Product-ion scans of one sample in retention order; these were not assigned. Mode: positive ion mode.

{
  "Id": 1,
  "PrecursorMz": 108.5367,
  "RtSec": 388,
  "mz_values": [86.9999, 90.8888, 98.0164],
  "intensity_values": [720, 467, 1000]
}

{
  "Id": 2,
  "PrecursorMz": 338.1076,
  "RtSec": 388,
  "mz_values": [89.0560, 179.0563, 199.0738, 222.0316, 236.0403, 275.1432, 277.2906, 279.0213, 280.0915, 291.1100, 298.2109, 304.9842, 315.9258, 336.1935],
  "intensity_values": [680, 773, 520, 840, 973, 813, 813, 1000, 587, 746, 773, 960, 693, 934]
}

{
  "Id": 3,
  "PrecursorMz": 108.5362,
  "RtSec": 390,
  "mz_values": [96.0114, 98.0163, 99.8591, 100.0718],
  "intensity_values": [1000, 302, 159, 714]
}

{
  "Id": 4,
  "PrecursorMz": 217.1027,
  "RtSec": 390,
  "mz_values": [158.9668, 182.1068, 192.9510, 195.9531, 198.1464, 199.0456, 212.9991, 217.1024],
  "intensity_values": [284, 355, 231, 272, 325, 278, 290, 1000]
}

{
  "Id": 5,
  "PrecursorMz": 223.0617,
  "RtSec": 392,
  "mz_values": [163.1471, 179.1256, 201.1943, 203.9302, 207.0341, 209.0116],
  "intensity_values": [831, 712, 1000, 881, 881, 593]
}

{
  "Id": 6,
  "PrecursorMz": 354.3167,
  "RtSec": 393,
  "mz_values": [103.0569, 113.0872, 114.0766, 161.0011, 167.0833, 201.9451, 217.0745, 294.1503, 324.3232, 331.3023, 331.4069, 332.3086, 349.3182, 354.3198],
  "intensity_values": [324, 292, 229, 277, 356, 234, 250, 250, 250, 644, 234, 330, 245, 1000]
}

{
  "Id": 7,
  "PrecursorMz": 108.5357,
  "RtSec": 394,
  "mz_values": [89.4542, 97.5191, 98.5144, 99.2503],
  "intensity_values": [165, 644, 1000, 148]
}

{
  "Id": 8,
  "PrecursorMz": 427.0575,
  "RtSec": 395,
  "mz_values": [90.9817, 249.0010, 259.0793, 299.0286, 308.1516, 313.2076, 324.3217, 325.3279, 325.9612, 326.3346, 340.2222, 357.2378, 386.0782, 399.9894],
  "intensity_values": [124, 171, 133, 218, 124, 130, 1000, 513, 162, 242, 162, 136, 139, 150]
}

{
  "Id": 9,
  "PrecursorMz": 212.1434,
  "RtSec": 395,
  "mz_values": [105.0338, 107.0727, 128.0134, 134.9813, 181.0435, 182.0453, 183.1089, 193.1196, 205.9877, 212.1407],
  "intensity_values": [181, 312, 290, 285, 172, 213, 226, 181, 77, 1000]
}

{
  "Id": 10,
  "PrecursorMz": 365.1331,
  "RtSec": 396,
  "mz_values": [82.9386, 95.0866, 145.0328, 203.0567, 204.8907, 226.8741, 240.8936, 254.9364, 259.9599, 272.9187, 304.2522, 338.0952, 363.2254, 365.1349],
  "intensity_values": [227, 262, 262, 244, 267, 238, 250, 233, 279, 267, 244, 262, 238, 1000]
}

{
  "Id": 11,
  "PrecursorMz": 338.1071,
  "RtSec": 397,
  "mz_values": [270.9615, 297.1099, 314.9054, 319.2899, 321.2550, 338.1042],
  "intensity_values": [788, 1000, 981, 962, 673, 750]
}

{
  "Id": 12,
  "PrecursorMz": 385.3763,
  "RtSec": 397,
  "mz_values": [177.1197, 178.9951, 197.1041, 235.2346, 276.8041, 281.0703, 316.0140, 319.1350, 324.3187, 325.3280, 327.2004, 358.2339, 378.8665, 383.2942],
  "intensity_values": [165, 235, 261, 226, 235, 200, 209, 174, 1000, 170, 183, 209, 217, 257]
}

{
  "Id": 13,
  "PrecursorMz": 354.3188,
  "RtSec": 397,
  "mz_values": [89.0579, 90.9911, 95.0207, 99.0603, 107.0624, 117.0717, 125.0350, 129.0704, 147.0892, 149.0971, 313.2971, 326.8914, 331.3011, 332.3064],
  "intensity_values": [518, 554, 627, 545, 755, 782, 600, 627, 709, 582, 536, 573, 1000, 736]
}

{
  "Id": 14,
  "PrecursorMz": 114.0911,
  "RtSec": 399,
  "mz_values": [79.0567, 97.0663, 114.0926],
  "intensity_values": [137, 172, 1000]
}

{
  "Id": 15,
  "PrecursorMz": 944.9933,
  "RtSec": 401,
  "mz_values": [158.9595, 216.9341, 227.1259, 235.1008, 299.1319, 299.1973, 559.3547, 579.0934, 629.2042, 682.8997, 762.7535, 840.0125, 881.6530, 944.9987],
  "intensity_values": [809, 882, 809, 1000, 750, 765, 779, 824, 750, 897, 779, 750, 750, 839]
}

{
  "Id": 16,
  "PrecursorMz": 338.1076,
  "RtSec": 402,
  "mz_values": [169.0394, 169.0705, 189.0257, 193.0453, 235.9246, 252.9568, 259.0860, 263.1849, 270.9685, 279.9256, 319.2457, 319.2864, 338.1071],
  "intensity_values": [607, 369, 679, 595, 512, 607, 750, 381, 429, 476, 500, 727, 1000]
}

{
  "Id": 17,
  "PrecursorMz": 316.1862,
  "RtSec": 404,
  "mz_values": [87.0454, 149.0587, 150.0626, 216.8114, 253.2543, 257.0998, 257.1651, 265.1528, 274.9394, 275.1570, 281.1911, 287.9109],
  "intensity_values": [521, 1000, 309, 212, 285, 224, 327, 158, 79, 200, 182, 352]
}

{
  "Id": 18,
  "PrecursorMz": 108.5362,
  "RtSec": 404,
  "mz_values": [80.0069, 87.0027, 88.9530, 96.0057, 99.0149],
  "intensity_values": [356, 1000, 563, 839, 689]
}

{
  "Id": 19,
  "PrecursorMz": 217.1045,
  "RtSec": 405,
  "mz_values": [134.0085, 174.8520, 175.0176, 175.1018],
  "intensity_values": [1000, 295, 500, 568]
}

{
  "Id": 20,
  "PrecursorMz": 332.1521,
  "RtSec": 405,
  "mz_values": [105.0298, 114.8679, 122.0150, 149.0603, 151.0014, 160.9885, 171.0197, 176.8845, 244.9462, 264.9614, 268.9760, 271.2597, 290.8864, 330.2933],
  "intensity_values": [684, 447, 263, 1000, 290, 395, 500, 439, 342, 272, 325, 290, 342, 491]
}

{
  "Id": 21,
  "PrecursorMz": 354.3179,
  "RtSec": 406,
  "mz_values": [85.0978, 113.0767, 117.0751, 147.0847, 209.2273, 223.0253, 277.1685, 288.9268, 290.7611, 293.2238, 296.2783, 331.3039, 332.3035, 354.3158],
  "intensity_values": [225, 186, 189, 193, 179, 286, 296, 204, 193, 239, 307, 611, 214, 1000]
}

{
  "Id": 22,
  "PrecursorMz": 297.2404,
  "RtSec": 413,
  "mz_values": [128.9667, 141.1594, 157.9212, 158.0286, 183.1092, 211.0689, 211.1729, 239.2276, 245.0958, 261.1090, 266.0986, 268.9958, 281.1409, 297.2420],
  "intensity_values": [215, 167, 85, 104, 256, 133, 137, 148, 319, 156, 167, 156, 163, 1000]
}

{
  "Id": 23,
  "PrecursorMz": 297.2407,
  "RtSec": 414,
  "mz_values": [81.0684, 87.0435, 99.0802, 139.0511, 161.0920, 233.0662, 233.9988, 239.2276, 256.0901, 275.2623, 279.1612, 295.1674, 295.2096, 297.2392],
  "intensity_values": [192, 192, 124, 145, 195, 156, 234, 227, 160, 199, 131, 230, 184, 1000]
}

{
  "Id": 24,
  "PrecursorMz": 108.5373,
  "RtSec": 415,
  "mz_values": [79.6251, 87.0027, 96.0097, 97.5162, 98.5101, 98.8548],
  "intensity_values": [46, 539, 654, 569, 1000, 100]
}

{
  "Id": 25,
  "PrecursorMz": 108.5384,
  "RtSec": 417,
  "mz_values": [89.5107, 90.8984, 96.0077, 97.5195, 98.0086, 98.5120],
  "intensity_values": [208, 157, 133, 211, 83, 1000]
}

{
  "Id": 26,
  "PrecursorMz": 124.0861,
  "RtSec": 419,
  "mz_values": [83.0183, 88.0068, 91.0254, 93.0545, 100.0342, 124.0877],
  "intensity_values": [416, 343, 431, 44, 628, 1000]
}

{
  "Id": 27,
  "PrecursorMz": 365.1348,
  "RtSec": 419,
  "mz_values": [92.9663, 252.9756, 260.1717, 263.9399, 273.0798, 327.2440, 347.2878, 348.2998, 365.1391],
  "intensity_values": [713, 383, 287, 443, 383, 304, 174, 200, 1000]
}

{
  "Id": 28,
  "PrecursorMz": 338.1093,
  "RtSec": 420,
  "mz_values": [151.0895, 156.9260, 161.0138, 170.0126, 223.8871, 240.8600, 248.0737, 248.9010, 270.8737, 295.8030, 319.2741, 336.1940, 336.3617, 338.1071],
  "intensity_values": [366, 415, 423, 317, 276, 293, 398, 390, 236, 333, 293, 488, 333, 1000]
}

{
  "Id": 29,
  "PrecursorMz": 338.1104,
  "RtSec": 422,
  "mz_values": [133.0851, 151.0943, 157.0679, 181.9837, 193.1668, 212.9937, 234.2025, 243.0367, 278.0097, 318.3157, 319.2823, 319.2957, 324.8678, 338.1127],
  "intensity_values": [414, 287, 490, 439, 401, 414, 287, 197, 287, 325, 229, 261, 325, 1000]
}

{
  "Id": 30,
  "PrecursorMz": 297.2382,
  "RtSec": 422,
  "mz_values": [95.0479, 109.0732, 111.0461, 143.1050, 159.0021, 176.0396, 206.0706, 236.0955, 237.0740, 261.0992, 263.2332, 291.0154],
  "intensity_values": [821, 806, 1000, 597, 701, 746, 731, 955, 492, 791, 671, 597]
}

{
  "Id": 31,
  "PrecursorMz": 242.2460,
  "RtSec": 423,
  "mz_values": [85.0978, 98.1030, 99.1187, 100.0500, 139.0744, 141.1663, 142.1742, 144.9825, 153.0872, 183.2088, 183.9707, 202.0975, 219.1942, 225.1617],
  "intensity_values": [1000, 507, 424, 417, 215, 340, 340, 340, 347, 319, 215, 389, 285, 236]
}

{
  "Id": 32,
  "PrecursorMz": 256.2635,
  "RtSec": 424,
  "mz_values": [83.0835, 85.1017, 109.1084, 111.1151, 167.0550, 171.1314, 185.1536, 197.1181, 197.1404, 200.2113, 215.1982, 217.0773, 220.1340, 237.2181],
  "intensity_values": [677, 984, 1000, 861, 738, 1000, 969, 662, 723, 708, 600, 815, 923, 600]
}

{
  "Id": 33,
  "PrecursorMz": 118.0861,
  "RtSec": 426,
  "mz_values": [77.7628, 83.9318, 118.0877],
  "intensity_values": [545, 325, 1000]
}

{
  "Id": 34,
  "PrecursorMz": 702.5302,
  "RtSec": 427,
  "mz_values": [89.0579, 96.9233, 141.1710, 177.0987, 177.1198, 223.1558, 262.1794, 314.9374, 413.2532, 442.4722, 476.0359, 583.8723, 685.5029, 702.5278],
  "intensity_values": [194, 207, 173, 134, 127, 125, 117, 127, 121, 121, 123, 119, 168, 1000]
}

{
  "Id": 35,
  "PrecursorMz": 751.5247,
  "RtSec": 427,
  "mz_values": [195.0416, 205.0957, 226.9550, 260.7426, 262.9622, 289.0922, 327.9670, 331.2729, 332.9974, 398.9048, 490.9319, 499.1407, 691.9734, 748.5789],
  "intensity_values": [753, 611, 741, 546, 611, 701, 585, 546, 559, 611, 819, 649, 701, 1000]
}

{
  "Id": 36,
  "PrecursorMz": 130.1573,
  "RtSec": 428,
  "mz_values": [96.9605, 98.0086, 109.0213, 111.0187, 113.9620, 118.1593, 130.1583],
  "intensity_values": [286, 450, 421, 464, 457, 221, 1000]
}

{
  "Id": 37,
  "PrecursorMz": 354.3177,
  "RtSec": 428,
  "mz_values": [99.0612, 129.0682, 148.0891, 197.8474, 216.9270, 311.9390, 313.2869, 314.2958, 331.3026, 332.3048, 334.3229, 349.3134, 352.7249, 354.3152],
  "intensity_values": [263, 263, 248, 244, 267, 225, 225, 256, 1000, 290, 256, 225, 286, 420]
}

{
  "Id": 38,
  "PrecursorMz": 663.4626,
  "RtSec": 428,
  "mz_values": [182.0936, 191.0534, 272.2657, 321.1129, 337.1019, 367.2755, 377.2358, 475.1734, 531.8773, 565.9608, 592.7586, 620.0724, 661.5471, 663.4654],
  "intensity_values": [57, 57, 61, 64, 62, 70, 62, 57, 70, 55, 75, 75, 88, 1000]
}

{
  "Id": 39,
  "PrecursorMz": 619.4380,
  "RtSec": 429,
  "mz_values": [226.9551, 252.9281, 259.0122, 270.9651, 305.2379, 319.9242, 382.9833, 404.8787, 406.2398, 410.9975, 435.9650, 574.9818, 617.4566, 619.4375],
  "intensity_values": [67, 67, 71, 92, 69, 118, 73, 76, 83, 95, 112, 69, 88, 1000]
}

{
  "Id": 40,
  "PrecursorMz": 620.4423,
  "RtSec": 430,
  "mz_values": [138.9058, 162.0067, 181.9463, 249.1583, 267.1568, 335.7605, 337.0912, 341.2208, 351.1701, 375.1888, 378.8866, 617.4869, 618.3220, 620.4416],
  "intensity_values": [275, 269, 263, 263, 257, 281, 275, 269, 327, 369, 251, 304, 386, 1000]
}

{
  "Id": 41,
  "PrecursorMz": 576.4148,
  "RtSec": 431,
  "mz_values": [79.0780, 214.0802, 249.0704, 303.1808, 336.2560, 406.8654, 417.2642, 496.3429, 497.3842, 507.8976, 535.3586, 573.3486, 574.7822, 576.4174],
  "intensity_values": [233, 184, 165, 252, 222, 207, 211, 196, 199, 169, 169, 222, 173, 1000]
}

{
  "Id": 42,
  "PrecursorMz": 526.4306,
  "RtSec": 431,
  "mz_values": [89.0598, 133.0822, 168.0405, 184.2135, 218.9089, 265.1814, 273.1783, 333.3167, 354.2421, 428.1183, 509.4007, 510.4024, 511.4141, 526.4306],
  "intensity_values": [231, 217, 256, 217, 221, 217, 217, 228, 217, 217, 1000, 399, 238, 875]
}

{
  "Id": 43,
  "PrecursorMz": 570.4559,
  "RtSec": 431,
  "mz_values": [125.1262, 133.0849, 134.9998, 164.9216, 212.1009, 297.9365, 314.8457, 315.2797, 400.1962, 482.9527, 552.0021, 553.4327, 554.4092, 570.4638],
  "intensity_values": [426, 465, 432, 342, 439, 452, 361, 335, 342, 342, 355, 729, 497, 1000]
}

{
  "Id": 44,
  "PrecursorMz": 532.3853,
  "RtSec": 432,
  "mz_values": [168.0379, 232.0595, 256.9750, 267.1727, 278.1487, 347.8138, 351.2516, 356.0478, 368.2932, 414.3329, 455.9117, 496.1784, 511.0063, 529.2260],
  "intensity_values": [877, 712, 753, 767, 767, 685, 781, 1000, 712, 644, 794, 644, 877, 657]
}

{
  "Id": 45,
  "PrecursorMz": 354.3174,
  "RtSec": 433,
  "mz_values": [75.0281, 99.0630, 103.0568, 111.1276, 128.0920, 147.0781, 153.1659, 163.1165, 212.1991, 217.0773, 222.0434, 331.3006, 349.3092, 354.3188],
  "intensity_values": [255, 185, 185, 211, 188, 191, 211, 218, 188, 218, 215, 543, 228, 1000]
}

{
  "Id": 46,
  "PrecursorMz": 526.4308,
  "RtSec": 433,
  "mz_values": [90.0738, 156.9456, 168.0430, 181.9459, 183.2057, 197.0510, 263.1263, 337.1052, 388.9464, 421.3705, 483.4198, 509.3940, 510.4031, 526.4363],
  "intensity_values": [312, 328, 237, 274, 253, 306, 274, 290, 414, 312, 360, 968, 242, 1000]
}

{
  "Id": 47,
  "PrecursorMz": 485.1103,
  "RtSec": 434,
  "mz_values": [101.0588, 167.0603, 224.0655, 225.0535, 226.9444, 227.0421, 227.1199, 281.0508, 301.0535, 301.0880, 424.2815, 482.4051, 483.3419, 485.1114],
  "intensity_values": [52, 51, 50, 58, 60, 46, 44, 59, 63, 42, 43, 54, 46, 1000]
}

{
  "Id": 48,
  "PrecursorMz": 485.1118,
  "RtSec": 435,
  "mz_values": [95.9843, 115.0874, 209.0261, 227.0361, 229.0203, 268.1324, 297.0830, 298.0809, 300.0548, 300.0797, 322.0256, 373.1161, 401.3347, 485.1095],
  "intensity_values": [40, 54, 43, 45, 45, 45, 49, 51, 44, 42, 49, 51, 49, 1000]
}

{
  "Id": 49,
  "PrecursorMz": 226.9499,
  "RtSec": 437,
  "mz_values": [80.9492, 90.9793, 91.0803, 95.0866, 109.1002, 116.9695, 135.1107, 143.9790, 158.9594, 158.9845, 179.0803, 203.1219, 212.1414, 221.1558],
  "intensity_values": [483, 1000, 474, 569, 302, 483, 207, 500, 466, 422, 388, 535, 414, 983]
}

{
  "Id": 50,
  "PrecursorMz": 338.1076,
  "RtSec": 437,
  "mz_values": [89.0561, 171.0248, 189.1212, 192.1513, 193.0810, 227.1228, 278.8023, 290.7711, 305.0641, 333.9776, 336.2556],
  "intensity_values": [232, 87, 377, 522, 754, 1000, 696, 797, 782, 275, 652]
}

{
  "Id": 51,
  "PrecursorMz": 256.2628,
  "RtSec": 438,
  "mz_values": [76.0787, 125.0327, 137.1264, 143.1143, 149.0412, 190.0063, 211.9386, 212.1355, 215.1398, 221.1438, 236.1410, 239.1444, 249.0134, 256.2606],
  "intensity_values": [167, 217, 155, 211, 211, 198, 152, 155, 204, 204, 180, 183, 186, 1000]
}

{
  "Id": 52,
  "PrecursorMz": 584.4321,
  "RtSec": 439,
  "mz_values": [140.1571, 230.8949, 247.0567, 298.0255, 304.2589, 344.2304, 365.8593, 372.2405, 399.2580, 443.1830, 445.7688, 457.1219, 481.1787, 545.9421],
  "intensity_values": [821, 705, 1000, 834, 526, 551, 526, 744, 577, 564, 769, 705, 795, 603]
}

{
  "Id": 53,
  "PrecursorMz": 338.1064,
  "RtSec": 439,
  "mz_values": [88.9960, 135.0043, 172.9565, 220.8985, 223.9938, 232.9080, 235.1127, 253.2473, 255.0600, 280.2245, 301.1221, 319.2913, 321.2542, 338.1025],
  "intensity_values": [331, 352, 455, 414, 145, 379, 76, 497, 310, 497, 338, 186, 324, 1000]
}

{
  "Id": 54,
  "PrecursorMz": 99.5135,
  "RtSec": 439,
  "mz_values": [80.6982, 90.5234, 96.0154, 97.0153],
  "intensity_values": [716, 836, 940, 1000]
}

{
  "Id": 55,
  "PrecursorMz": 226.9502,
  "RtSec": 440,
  "mz_values": [90.9755, 107.0809, 125.0950, 158.9637, 168.0379, 177.1594, 191.1357, 209.1563, 221.1528],
  "intensity_values": [841, 478, 389, 1000, 487, 407, 389, 478, 319]
}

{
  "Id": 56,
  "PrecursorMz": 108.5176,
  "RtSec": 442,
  "mz_values": [98.0146, 98.5124, 99.4446],
  "intensity_values": [526, 1000, 218]
}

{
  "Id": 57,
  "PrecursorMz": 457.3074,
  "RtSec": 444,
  "mz_values": [129.0546, 219.0353, 226.9609, 227.1556, 233.1357, 278.2315, 311.2721, 319.1991, 399.2422, 415.1748, 415.2599, 435.8111, 438.4420, 439.0457],
  "intensity_values": [887, 774, 788, 620, 620, 845, 620, 676, 845, 732, 704, 704, 718, 1000]
}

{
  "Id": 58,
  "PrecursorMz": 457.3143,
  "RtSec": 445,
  "mz_values": [134.9997, 217.0509, 289.1291, 315.1559, 323.1426, 326.9128, 335.1918, 348.8524, 373.2460, 388.8484, 415.2338, 415.2719, 455.1966, 457.3152],
  "intensity_values": [328, 430, 375, 391, 320, 250, 508, 258, 367, 344, 305, 258, 359, 1000]
}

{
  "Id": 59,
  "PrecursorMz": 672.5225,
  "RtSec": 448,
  "mz_values": [89.0637, 103.0771, 121.0989, 133.0840, 177.1068, 179.9755, 254.9589, 337.1132, 338.0920, 488.2274, 489.8407, 611.4946, 655.5195, 672.5268],
  "intensity_values": [484, 421, 524, 508, 492, 373, 548, 397, 397, 508, 468, 413, 1000, 587]
}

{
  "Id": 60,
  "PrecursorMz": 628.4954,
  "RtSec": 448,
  "mz_values": [89.0618, 98.1051, 127.1446, 133.0853, 134.0869, 168.0381, 177.1134, 213.2172, 255.9311, 338.1140, 413.2901, 516.9422, 611.4862, 628.5007],
  "intensity_values": [287, 337, 307, 381, 257, 287, 634, 302, 267, 332, 267, 337, 361, 1000]
}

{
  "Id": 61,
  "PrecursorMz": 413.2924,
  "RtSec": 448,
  "mz_values": [82.9442, 123.1154, 149.0027, 171.0068, 185.0213, 223.9377, 232.1476, 285.2254, 352.9305, 371.1643, 392.1331, 397.3386, 411.1107, 413.2917],
  "intensity_values": [692, 631, 615, 600, 615, 815, 969, 1000, 569, 954, 754, 569, 646, 954]
}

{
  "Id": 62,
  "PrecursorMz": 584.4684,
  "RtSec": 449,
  "mz_values": [89.0626, 133.0906, 136.0667, 173.1162, 200.0400, 252.8839, 269.1422, 285.2856, 306.8898, 327.2015, 372.2272, 384.1903, 567.4408, 568.4630],
  "intensity_values": [281, 362, 235, 265, 256, 290, 235, 362, 294, 240, 265, 281, 1000, 252]
}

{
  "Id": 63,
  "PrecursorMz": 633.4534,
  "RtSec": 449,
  "mz_values": [133.0827, 135.0900, 200.9463, 267.1761, 301.1500, 304.1345, 321.1271, 338.0954, 351.1400, 386.8366, 402.8413, 540.8640, 601.8534, 633.4500],
  "intensity_values": [101, 101, 116, 114, 116, 136, 153, 125, 108, 116, 106, 114, 127, 1000]
}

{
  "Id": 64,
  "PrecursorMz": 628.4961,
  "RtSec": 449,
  "mz_values": [177.1252, 202.9010, 226.9461, 239.0122, 295.1535, 309.2729, 355.0771, 394.8497, 407.2822, 410.8524, 424.1831, 580.1078, 611.4759, 628.4927],
  "intensity_values": [352, 321, 333, 364, 358, 376, 315, 376, 333, 389, 346, 346, 401, 1000]
}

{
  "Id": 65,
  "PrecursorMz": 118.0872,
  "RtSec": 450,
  "mz_values": [96.3176, 96.5186, 118.0869],
  "intensity_values": [112, 388, 1000]
}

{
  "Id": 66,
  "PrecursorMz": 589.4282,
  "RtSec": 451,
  "mz_values": [119.0360, 147.0072, 160.0917, 236.0158, 258.9640, 277.1251, 300.9635, 307.1333, 345.2233, 347.2466, 459.3177, 534.9621, 587.2650, 589.4205],
  "intensity_values": [115, 120, 154, 157, 107, 117, 120, 123, 123, 123, 159, 128, 146, 1000]
}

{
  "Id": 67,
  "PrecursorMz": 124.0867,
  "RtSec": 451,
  "mz_values": [94.0677, 124.0879],
  "intensity_values": [385, 1000]
}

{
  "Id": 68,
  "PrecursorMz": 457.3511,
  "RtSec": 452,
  "mz_values": [119.9815, 158.0612, 187.9423, 210.0766, 303.9545, 317.1749, 337.9021, 364.8873, 414.2714, 417.0571, 443.1714, 444.2141, 455.2181, 457.3517],
  "intensity_values": [76, 97, 101, 68, 73, 71, 63, 81, 81, 77, 64, 61, 86, 1000]
}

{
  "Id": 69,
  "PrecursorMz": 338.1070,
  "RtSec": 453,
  "mz_values": [140.9705, 174.9521, 268.9306, 271.8627, 275.9620, 279.2210, 294.9387, 296.1793, 298.0158, 306.1175, 312.0236, 320.2767, 321.1667, 321.2736],
  "intensity_values": [987, 849, 603, 644, 671, 507, 603, 561, 630, 987, 1000, 739, 534, 781]
}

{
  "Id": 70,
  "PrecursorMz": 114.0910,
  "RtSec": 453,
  "mz_values": [106.0223, 114.0919],
  "intensity_values": [240, 1000]
}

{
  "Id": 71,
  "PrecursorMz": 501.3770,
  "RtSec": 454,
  "mz_values": [82.9460, 90.9838, 100.0900, 265.9206, 291.2668, 294.9390, 297.1108, 343.2216, 389.0809, 431.2551, 436.2439, 437.0165, 499.3639, 501.3741],
  "intensity_values": [175, 218, 303, 241, 175, 234, 187, 253, 218, 241, 222, 218, 206, 1000]
}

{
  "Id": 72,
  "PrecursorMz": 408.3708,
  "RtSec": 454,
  "mz_values": [89.0580, 133.0888, 177.1229, 195.1202, 203.0657, 204.0839, 223.1236, 241.2491, 251.0573, 265.1334, 328.2450, 330.6697, 333.9710, 391.3441],
  "intensity_values": [247, 343, 260, 243, 193, 234, 243, 172, 205, 218, 284, 276, 188, 1000]
}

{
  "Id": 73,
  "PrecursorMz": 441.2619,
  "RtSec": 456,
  "mz_values": [159.0097, 203.0569, 211.0919, 212.1243, 218.1245, 223.1678, 233.0176, 258.0056, 331.0634, 359.1193, 397.9331, 420.7920, 439.2587, 441.2570],
  "intensity_values": [169, 143, 169, 156, 179, 163, 215, 176, 186, 179, 153, 215, 147, 1000]
}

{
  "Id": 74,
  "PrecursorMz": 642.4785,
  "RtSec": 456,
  "mz_values": [90.9780, 155.0961, 158.9871, 177.1094, 200.9605, 315.1988, 327.2441, 348.8419, 387.8893, 389.2294, 425.3100, 464.7921, 622.2924, 642.4868],
  "intensity_values": [302, 396, 389, 383, 389, 282, 383, 436, 335, 443, 322, 329, 342, 1000]
}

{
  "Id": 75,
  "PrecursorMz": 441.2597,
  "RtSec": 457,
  "mz_values": [208.1017, 226.9630, 239.1507, 330.0803, 346.9360, 371.2522, 373.2389, 389.0646, 389.4294, 392.3692, 420.9754],
  "intensity_values": [571, 607, 679, 411, 875, 553, 785, 679, 553, 304, 1000]
}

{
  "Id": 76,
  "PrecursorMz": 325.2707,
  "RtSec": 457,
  "mz_values": [153.1292, 153.1809, 176.9771, 178.8544, 243.0274, 267.2867, 268.2756, 278.8290, 280.0852, 283.1710, 285.2655, 303.2616, 323.6508, 325.2671],
  "intensity_values": [229, 188, 127, 238, 201, 152, 193, 225, 123, 250, 184, 225, 139, 1000]
}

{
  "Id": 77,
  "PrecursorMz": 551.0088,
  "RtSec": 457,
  "mz_values": [113.9706, 115.9677, 133.0811, 189.0475, 220.9609, 231.8962, 248.9166, 390.8507, 422.8128, 490.1397, 527.0153, 528.4904, 537.9905, 546.9653],
  "intensity_values": [595, 504, 577, 487, 522, 496, 504, 648, 522, 496, 1000, 559, 487, 504]
}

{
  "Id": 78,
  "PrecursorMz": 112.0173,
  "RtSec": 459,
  "mz_values": [95.0885, 97.0035, 97.0364, 98.0183, 100.0221, 106.0180, 109.0211, 110.0156],
  "intensity_values": [362, 308, 1000, 857, 143, 428, 945, 703]
}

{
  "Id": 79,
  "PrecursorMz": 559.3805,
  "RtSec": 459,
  "mz_values": [128.9552, 174.9807, 200.9546, 268.9920, 279.9883, 286.8588, 297.0826, 431.8031, 435.1514, 513.1517, 513.3634, 537.0193, 548.9888, 559.3868],
  "intensity_values": [651, 558, 709, 605, 802, 686, 651, 593, 570, 628, 674, 628, 651, 1000]
}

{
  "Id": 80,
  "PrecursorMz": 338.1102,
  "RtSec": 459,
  "mz_values": [80.9502, 137.0585, 172.9774, 176.9716, 184.8885, 199.1439, 200.0876, 208.1788, 224.9171, 268.8649, 276.8703, 287.6944, 300.8738, 308.8917],
  "intensity_values": [873, 859, 746, 704, 1000, 859, 549, 619, 465, 521, 774, 704, 690, 619]
}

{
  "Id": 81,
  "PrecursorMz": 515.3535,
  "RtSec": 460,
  "mz_values": [248.0890, 250.9086, 311.9177, 319.2523, 384.9891, 432.1213, 469.3410, 473.3547, 475.1513, 475.4026, 476.1484, 509.8562, 512.2560, 515.3533],
  "intensity_values": [129, 127, 112, 102, 162, 135, 137, 107, 183, 104, 145, 112, 112, 1000]
}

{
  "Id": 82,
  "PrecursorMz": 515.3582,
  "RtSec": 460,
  "mz_values": [101.0627, 163.0837, 218.9560, 255.0889, 256.9655, 281.2407, 297.2302, 321.1592, 359.2773, 455.2542, 496.7765, 497.8493, 504.5560, 513.3673],
  "intensity_values": [798, 881, 595, 869, 631, 500, 643, 679, 774, 524, 488, 535, 750, 1000]
}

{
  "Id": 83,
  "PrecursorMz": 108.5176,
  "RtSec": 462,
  "mz_values": [78.0384, 78.1017, 87.0009, 89.0093, 96.0097, 97.0174, 98.0095],
  "intensity_values": [879, 758, 1000, 879, 985, 167, 788]
}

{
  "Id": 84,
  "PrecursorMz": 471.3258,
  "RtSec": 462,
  "mz_values": [162.1282, 268.8360, 291.8673, 302.1964, 338.1396, 351.2036, 371.1720, 388.4730, 388.6885, 436.1937, 444.9727, 469.2152, 469.3857, 471.3273],
  "intensity_values": [191, 197, 168, 162, 188, 214, 142, 162, 180, 220, 151, 145, 142, 1000]
}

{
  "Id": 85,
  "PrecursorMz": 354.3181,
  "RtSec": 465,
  "mz_values": [87.0417, 95.0163, 99.0617, 127.0887, 128.1014, 131.0871, 132.0964, 147.0825, 313.2874, 331.3010, 332.3049, 333.3065, 349.3176, 354.3159],
  "intensity_values": [97, 101, 98, 98, 110, 107, 104, 177, 126, 1000, 441, 101, 119, 740]
}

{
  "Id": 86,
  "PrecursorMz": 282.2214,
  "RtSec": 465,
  "mz_values": [111.1174, 118.0623, 120.9831, 134.0952, 139.0770, 159.9010, 170.1035, 181.1456, 207.1853, 210.1311, 212.0405, 265.2563, 280.2552, 282.2207],
  "intensity_values": [97, 82, 106, 354, 84, 82, 153, 133, 80, 142, 113, 111, 148, 1000]
}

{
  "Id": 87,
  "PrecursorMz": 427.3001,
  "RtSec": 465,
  "mz_values": [163.1550, 184.9755, 202.9467, 217.1350, 226.9460, 297.2135, 324.3274, 371.2105, 397.2279, 410.4583, 411.4174, 420.3317, 425.2784, 427.3005],
  "intensity_values": [124, 127, 108, 149, 141, 193, 152, 218, 116, 155, 124, 224, 108, 1000]
}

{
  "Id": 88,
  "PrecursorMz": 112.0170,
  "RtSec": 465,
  "mz_values": [100.0138, 106.0183],
  "intensity_values": [783, 1000]
}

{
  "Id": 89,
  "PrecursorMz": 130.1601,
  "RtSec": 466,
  "mz_values": [97.0063, 111.0166, 120.0251, 130.1586],
  "intensity_values": [813, 1000, 288, 604]
}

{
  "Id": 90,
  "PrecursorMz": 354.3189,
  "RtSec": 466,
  "mz_values": [77.0095, 127.0933, 130.0732, 135.0857, 147.0835, 217.0497, 237.2612, 313.2879, 331.3018, 332.3018, 333.3154, 349.2845, 349.3149, 354.3203],
  "intensity_values": [136, 171, 136, 211, 184, 126, 122, 172, 1000, 234, 124, 130, 196, 835]
}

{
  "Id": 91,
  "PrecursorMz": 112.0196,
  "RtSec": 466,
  "mz_values": [88.0051, 97.0118, 100.0137, 100.9671, 101.0010, 107.0134, 108.0152, 110.0181, 112.0183],
  "intensity_values": [731, 1000, 936, 205, 615, 731, 539, 744, 641]
}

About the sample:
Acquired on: maXis
Method: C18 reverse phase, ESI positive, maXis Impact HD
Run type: blank
Title: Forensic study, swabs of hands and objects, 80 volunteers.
